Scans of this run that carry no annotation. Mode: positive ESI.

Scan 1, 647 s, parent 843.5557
87.0440: 23
200.1177: 19
229.1434: 28
233.1740: 16
417.2426: 34
475.2856: 40
533.3303: 24
534.3338: 22
591.3806: 25
649.4025: 19
707.4460: 16
820.5585: 30
841.5835: 25
843.5548: 999

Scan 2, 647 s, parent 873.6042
117.0878: 20
157.1067: 20
447.2874: 20
505.3430: 22
621.4233: 24
633.5051: 21
737.5129: 25
844.0577: 18
873.6018: 999

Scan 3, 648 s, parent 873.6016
146.9122: 26
175.1323: 23
737.4945: 27
795.5466: 25
873.6021: 999

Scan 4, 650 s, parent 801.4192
355.2814: 70
377.2658: 62
383.3186: 37
523.4777: 38
545.4594: 51
633.5062: 999
634.5078: 418
635.5184: 108
659.5361: 37
799.4863: 50

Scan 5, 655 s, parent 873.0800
87.0452: 19
417.2422: 31
475.2867: 40
533.3340: 35
591.3698: 31
633.5121: 34
649.3890: 22
650.4190: 27
707.4512: 19
765.4885: 20
823.5322: 19
849.5620: 18
870.0961: 19
873.0764: 999

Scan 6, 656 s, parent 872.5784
87.0450: 43
117.0907: 16
157.1242: 22
258.1609: 18
475.2896: 24
533.3317: 28
591.3711: 27
649.4137: 15
708.4587: 29
765.4874: 19
849.5757: 19
850.0683: 18
870.0974: 21
872.5748: 999

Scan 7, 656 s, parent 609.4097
380.2531: 40
563.5507: 61
607.5422: 34
609.4135: 999

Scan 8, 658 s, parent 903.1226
175.1296: 30
233.1709: 20
447.2919: 23
563.3745: 30
621.4164: 31
633.5091: 20
679.4641: 27
796.5491: 18
872.5639: 18
901.6050: 61
903.1226: 999

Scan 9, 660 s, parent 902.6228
157.1042: 23
186.1283: 20
233.1824: 20
447.2834: 22
505.3394: 18
563.3751: 47
621.4154: 19
633.5062: 19
737.4882: 28
902.6227: 999

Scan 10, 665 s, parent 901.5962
157.1208: 18
200.1208: 32
229.1396: 17
417.2488: 16
475.2852: 30
533.3219: 28
591.3736: 17
649.4059: 38
707.4556: 23
765.4875: 17
899.1116: 27
899.6177: 28
901.5964: 999

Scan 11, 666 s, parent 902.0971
200.1214: 16
417.2588: 35
475.2855: 33
533.3257: 28
534.3312: 19
591.3712: 27
649.4194: 20
685.5373: 18
707.4584: 24
765.5032: 19
823.5434: 18
899.1257: 17
899.6171: 17
902.0981: 999

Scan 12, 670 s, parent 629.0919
380.2405: 26
438.2979: 30
496.3253: 30
563.3817: 33
626.4084: 24
627.5290: 23
629.0928: 999

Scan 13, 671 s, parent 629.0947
117.0910: 21
313.2034: 18
371.2426: 19
389.2478: 18
447.2968: 25
496.3239: 26
505.3317: 20
506.3412: 23
563.3710: 20
585.5372: 22
629.0944: 999

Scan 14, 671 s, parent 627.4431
409.7787: 72
447.2941: 98
542.0184: 90
563.3763: 80
621.4114: 82
624.0377: 999
624.3857: 144
625.0329: 230
625.3038: 84
625.3867: 130
625.5026: 86

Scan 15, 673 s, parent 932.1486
389.2532: 19
505.3344: 37
563.3771: 26
621.4194: 26
679.4592: 24
930.6177: 240
932.1443: 999

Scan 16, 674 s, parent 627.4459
380.2492: 69
389.2551: 90
409.2614: 75
447.2886: 155
477.9932: 100
542.0139: 136
621.4146: 115
624.0340: 999
624.3886: 157
625.0306: 158
625.3003: 89
625.3945: 141

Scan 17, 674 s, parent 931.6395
99.0795: 27
115.0748: 26
157.1224: 31
447.2948: 27
621.4241: 24
928.1373: 25
928.6586: 25
931.6384: 999

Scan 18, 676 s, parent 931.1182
157.1227: 24
200.1233: 19
475.2939: 25
505.3386: 17
533.3353: 20
650.4221: 20
679.4547: 18
707.4530: 24
765.5002: 23
928.1501: 21
928.6568: 33
929.1332: 20
931.1219: 999

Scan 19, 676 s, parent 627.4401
447.2898: 91
475.2850: 98
505.3319: 88
542.0228: 115
613.0752: 130
624.0349: 999
624.3818: 160
625.0358: 237
625.3107: 95
625.3884: 100

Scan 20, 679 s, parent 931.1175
87.0441: 20
99.0821: 18
203.1273: 17
229.1463: 30
359.2051: 19
475.2809: 25
533.3293: 19
591.3740: 33
649.4303: 26
707.4501: 25
765.5091: 21
928.6523: 42
929.1384: 28
931.1201: 999

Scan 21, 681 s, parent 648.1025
505.3442: 42
645.5186: 41
648.1063: 999

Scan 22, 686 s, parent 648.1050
380.2410: 11
409.2590: 11
447.2942: 22
467.3125: 11
496.3249: 20
496.8247: 14
563.3782: 19
632.4161: 15
648.1057: 999

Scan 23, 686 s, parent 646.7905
176.0636: 685
409.2667: 999
447.2870: 653
505.3277: 790
563.3696: 628

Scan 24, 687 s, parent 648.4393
389.2449: 21
409.7691: 12
452.2834: 14
467.3029: 18
467.8102: 15
475.2890: 16
496.3358: 15
496.8130: 12
505.3310: 23
525.3422: 16
563.3832: 12
621.4182: 12
632.4264: 36
648.4388: 999

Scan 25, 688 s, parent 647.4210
176.0646: 50
356.2128: 39
380.2494: 48
389.2543: 55
394.2454: 41
409.2633: 38
438.2958: 38
447.2906: 57
496.3304: 58
525.3521: 40
632.0748: 40
632.4194: 58
632.7643: 37
647.4222: 999

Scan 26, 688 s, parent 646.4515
117.0933: 409
380.2487: 463
389.2542: 443
409.2664: 473
409.7690: 473
447.2996: 492
448.2887: 400
467.3151: 424
496.3313: 468
505.3458: 409
563.3697: 502
632.0750: 521
632.4149: 999
632.7604: 741

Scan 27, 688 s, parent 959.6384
99.0772: 34
649.4022: 32
707.4593: 32
957.1660: 34
959.6404: 999

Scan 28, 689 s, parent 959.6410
87.0450: 29
157.1208: 28
389.2563: 28
475.2852: 28
533.3329: 25
622.4280: 39
649.4096: 51
707.4469: 42
765.5023: 39
795.5503: 25
957.1400: 28
959.6376: 999

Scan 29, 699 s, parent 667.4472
313.1961: 22
380.2485: 20
651.4374: 20
651.7731: 32
652.0991: 24
667.4516: 999

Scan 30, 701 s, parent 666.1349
409.2614: 495
423.2501: 389
510.3192: 481
651.4348: 999
651.7710: 578
652.1021: 657
663.4702: 476

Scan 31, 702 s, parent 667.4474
117.0910: 16
135.0040: 17
389.2553: 20
409.2599: 27
438.2885: 18
438.7902: 15
475.2818: 14
496.3293: 16
533.3285: 16
563.3882: 16
651.4380: 23
651.7692: 43
652.1071: 19
667.4510: 999

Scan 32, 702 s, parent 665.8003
87.0446: 360
135.0033: 424
136.0633: 771
162.0514: 484
380.2432: 584
447.2919: 511
452.2838: 438
475.2828: 365
533.3322: 438
621.4230: 401
651.4333: 999
651.7618: 944
652.1016: 538
663.4997: 388

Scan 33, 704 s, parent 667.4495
186.1252: 11
380.2465: 13
389.2519: 13
409.2668: 15
423.7644: 11
438.2874: 12
447.2880: 11
452.2873: 13
467.3131: 16
525.3506: 12
651.4307: 35
651.7714: 13
652.1061: 19
667.4508: 999

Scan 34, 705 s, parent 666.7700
157.1058: 55
158.9609: 68
380.7550: 68
408.2585: 70
409.2667: 80
438.2861: 62
438.7888: 68
525.3606: 58
533.3329: 56
563.3753: 62
621.4213: 95
651.4312: 104
664.4710: 82
666.7697: 999

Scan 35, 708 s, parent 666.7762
158.9673: 82
409.2628: 83
439.2116: 116
447.3020: 100
467.3179: 81
495.2652: 271
496.2714: 233
497.2746: 103
525.3500: 87
551.3276: 270
552.3344: 118
608.3964: 126
663.4461: 94
666.7739: 999

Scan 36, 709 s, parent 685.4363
667.4492: 6
685.4355: 999

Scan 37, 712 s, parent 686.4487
135.0034: 39
176.0702: 31
510.3338: 42
671.1120: 55
683.4301: 30
684.4466: 28
686.4462: 999

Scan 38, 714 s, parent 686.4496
475.2835: 21
510.3321: 27
539.3475: 30
670.7764: 29
671.1143: 33
671.4578: 36
672.1047: 21
683.4505: 25
684.4406: 29
686.4509: 999

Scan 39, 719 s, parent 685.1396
135.0053: 596
438.2862: 383
505.3286: 412
533.3201: 487
559.5233: 676
670.7914: 482
671.1147: 999
671.4501: 432
683.4285: 840

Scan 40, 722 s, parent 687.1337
135.0021: 21
176.0669: 38
380.2456: 20
438.7879: 17
467.3103: 17
563.3734: 17
671.1119: 19
679.4586: 18
684.4416: 18
685.3040: 13
685.4345: 96
687.1360: 999

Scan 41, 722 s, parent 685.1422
135.0027: 581
162.0501: 474
175.0369: 508
176.0621: 999
186.1240: 553
389.2480: 615
683.4294: 683

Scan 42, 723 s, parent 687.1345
135.0066: 26
380.7415: 13
409.7676: 16
438.2911: 25
448.2955: 14
671.4575: 13
685.4347: 91
687.1342: 999

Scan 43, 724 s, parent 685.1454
176.0661: 818
380.2461: 702
389.2391: 557
447.2919: 860
452.2855: 521
467.3104: 624
671.4437: 491
683.4352: 999

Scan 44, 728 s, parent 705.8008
135.0059: 30
394.7434: 34
452.2794: 30
475.2930: 35
686.7974: 51
687.1373: 90
687.4626: 50
690.1119: 39
690.4626: 67
690.8126: 37
703.5378: 53
705.7985: 999

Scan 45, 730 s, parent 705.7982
423.2604: 28
475.2817: 28
481.3051: 29
686.7992: 31
690.1259: 43
690.4635: 44
690.7994: 49
703.5419: 41
705.7983: 999

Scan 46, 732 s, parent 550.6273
135.0050: 47
162.0516: 56
176.0622: 48
550.6274: 999

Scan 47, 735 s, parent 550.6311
135.0019: 49
176.0618: 57
550.6307: 999

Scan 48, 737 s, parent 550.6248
176.0691: 77
550.6281: 999

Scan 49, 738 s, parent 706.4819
135.0005: 32
160.0354: 22
438.2883: 28
467.8077: 21
679.4690: 28
703.5427: 33
706.4811: 999

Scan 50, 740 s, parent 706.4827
135.0056: 32
226.9536: 23
409.2632: 24
438.2905: 24
496.8311: 23
583.3883: 24
706.4813: 999

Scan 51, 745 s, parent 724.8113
135.0003: 63
423.2628: 71
661.5408: 238
685.4368: 114
706.1470: 213
706.4903: 65
710.1365: 87
724.8109: 999

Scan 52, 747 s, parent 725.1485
655.4321: 58
661.5344: 93
685.4408: 156
687.4380: 61
706.1466: 108
706.4849: 187
707.1489: 52
709.4748: 51
709.8168: 101
710.1354: 64
725.1477: 999

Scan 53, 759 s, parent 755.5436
405.3008: 78
409.3253: 52
599.4979: 45
687.5541: 999
688.5587: 449
689.5572: 135

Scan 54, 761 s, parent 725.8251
661.5361: 117
685.4326: 87
725.8297: 999

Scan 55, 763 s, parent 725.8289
661.5518: 48
685.4277: 34
725.8281: 999

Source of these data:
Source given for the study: food fermentation metagenome
Mass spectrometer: maXis
Preparation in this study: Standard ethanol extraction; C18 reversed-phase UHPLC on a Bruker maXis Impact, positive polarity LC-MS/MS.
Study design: Untargeted metabolomics of a wide range of commercial cheeses from the Global FoodOmics project, extracted with ethanol. The design compares cheese types and styles, with blanks and standards as controls.
This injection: material: gouda cheese; method: C18 RP-UHPLC, positive, maXis Impact; food category: Cheese_sheep_hard; extract: ethanol
Study: GFOP - Food - Plate7 cheese
Tags: Global FoodOmics Food cheese untargeted
